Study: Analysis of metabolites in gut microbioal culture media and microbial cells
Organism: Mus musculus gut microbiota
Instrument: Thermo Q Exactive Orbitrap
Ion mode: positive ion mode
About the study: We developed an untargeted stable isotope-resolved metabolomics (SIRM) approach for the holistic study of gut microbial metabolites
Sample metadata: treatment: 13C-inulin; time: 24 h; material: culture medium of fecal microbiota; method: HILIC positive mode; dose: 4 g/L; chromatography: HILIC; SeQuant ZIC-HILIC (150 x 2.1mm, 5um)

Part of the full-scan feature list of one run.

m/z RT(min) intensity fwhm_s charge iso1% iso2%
210.1121 4.83 9.1e5 7 - - -
289.1208 4.83 9.0e5 6 - - -
324.1748 4.83 8.9e5 9 - - -
130.0651 4.83 8.9e5 11 - - -
197.0918 4.86 2.2e6 10 - - -
158.0963 4.86 2.0e6 21 - - -
161.0918 4.86 1.6e6 11 - - -
201.0866 4.86 1.2e6 11 - - -
236.0582 4.86 1.1e6 9 - - -
196.1183 4.86 1.0e6 24 - - -
162.0759 4.86 8.6e5 10 - - -
302.1491 4.88 6.8e6 10 1 18 -
322.0881 4.88 3.1e6 16 1 27 -
152.1375 4.88 1.7e6 9 - - -
150.1308 4.88 1.4e6 9 - - -
164.1101 4.88 8.4e5 7 - - -
78.9677 4.90 6.6e6 10 - - -
251.1245 4.90 6.4e6 9 - - -
415.1918 4.90 5.6e6 10 - - -
88.1036 4.90 2.2e6 31 - - -
201.1229 4.90 2.0e6 21 - - -
500.2336 4.90 1.7e6 13 - - -
256.1413 4.90 1.7e6 9 - - -
130.0499 4.90 1.5e6 11 - - -
414.1880 4.90 1.4e6 10 - - -
122.0093 4.90 1.4e6 9 - - -
148.1240 4.90 1.0e6 9 - - -
437.2509 4.90 1.0e6 9 - - -
127.0632 4.90 1.0e6 10 - - -
245.1127 4.90 1.0e6 19 - - -
418.2015 4.90 9.3e5 9 - - -
407.1705 4.90 9.3e5 6 - - -
370.1532 4.90 8.8e5 10 - - -
169.0140 4.90 8.1e5 6 - - -
192.0685 4.93 5.6e6 11 1 8 -
103.0544 4.93 2.2e6 6 - - -
406.1668 4.93 1.4e6 13 - - -
130.0796 4.93 1.3e6 9 - - -
544.2418 4.93 1.0e6 10 - - -
271.0960 4.93 9.7e5 13 - - -
171.1125 4.95 2.1e6 30 - - -
77.0383 4.95 1.2e6 9 - - -
164.0738 4.95 1.2e6 7 - - -
404.1602 4.95 1.1e6 9 - - -
168.0320 4.95 9.0e5 13 - - -
259.1283 4.97 2.5e6 16 - - -
177.1019 4.97 2.1e6 16 - - -
199.1073 4.97 1.1e6 16 - - -
263.0808 4.97 1.0e6 13 - - -
87.0921 5.00 2.1e6 7 - - -
229.1655 5.00 1.4e6 6 - - -
142.0624 5.00 1.2e6 4 - - -
166.0760 5.02 4.3e6 7 - - -
120.1032 5.02 3.0e6 7 - - -
219.0808 5.02 2.5e6 29 - - -
116.0838 5.02 2.5e6 11 - - -
392.1805 5.02 2.3e6 14 - - -
166.1022 5.02 2.0e6 6 - - -
405.1638 5.02 2.0e6 19 - - -
120.0712 5.02 1.3e6 17 - - -
147.0859 5.02 1.2e6 26 - - -
416.1855 5.02 1.0e6 24 - - -
120.0677 5.02 9.6e5 17 - - -
114.0664 5.05 5.9e6 7 - - -
91.0540 5.05 3.4e6 7 - - -
97.0764 5.05 2.5e6 11 - - -
412.1724 5.05 2.1e6 16 - - -
323.1729 5.05 1.5e6 11 - - -
104.0615 5.05 1.3e6 10 - - -
120.0749 5.07 3.7e6 10 - - -
120.1151 5.07 3.3e6 20 - - -
104.0578 5.07 2.8e6 17 - - -
207.1125 5.07 1.7e6 21 - - -
254.1344 5.07 1.3e6 10 - - -
413.1759 5.09 6.6e6 19 - - -
166.1447 5.09 5.3e6 26 1 11 -
235.1184 5.09 3.6e6 14 - - -
120.0879 5.09 2.1e6 19 - - -
111.0812 5.09 2.1e6 20 - - -
110.0715 5.09 1.2e6 4 - - -
120.0844 5.12 8.2e6 13 - - -
166.1422 5.12 6.2e6 21 1 10 -
151.1253 5.12 3.5e6 10 - - -
166.0718 5.12 2.7e6 11 - - -
276.0935 5.12 2.0e6 13 - - -
144.0806 5.12 1.7e6 16 - - -
552.1623 5.12 1.7e6 9 - - -
268.1326 5.12 1.6e6 14 - - -
216.0599 5.12 1.3e6 30 - - -
196.0844 5.12 1.2e6 9 - - -
119.0354 5.12 1.2e6 16 - - -
107.0494 5.14 8.1e6 23 1 11 -
141.0529 5.14 2.6e6 13 - - -
178.1077 5.14 2.0e6 16 - - -
162.0378 5.14 2.0e6 9 - - -
122.0453 5.14 1.4e6 10 - - -
172.1061 5.16 5.7e6 17 - - -
91.0540 5.16 2.8e6 7 - - -
119.0730 5.16 2.7e6 10 - - -
72.0814 5.16 2.7e6 10 - - -
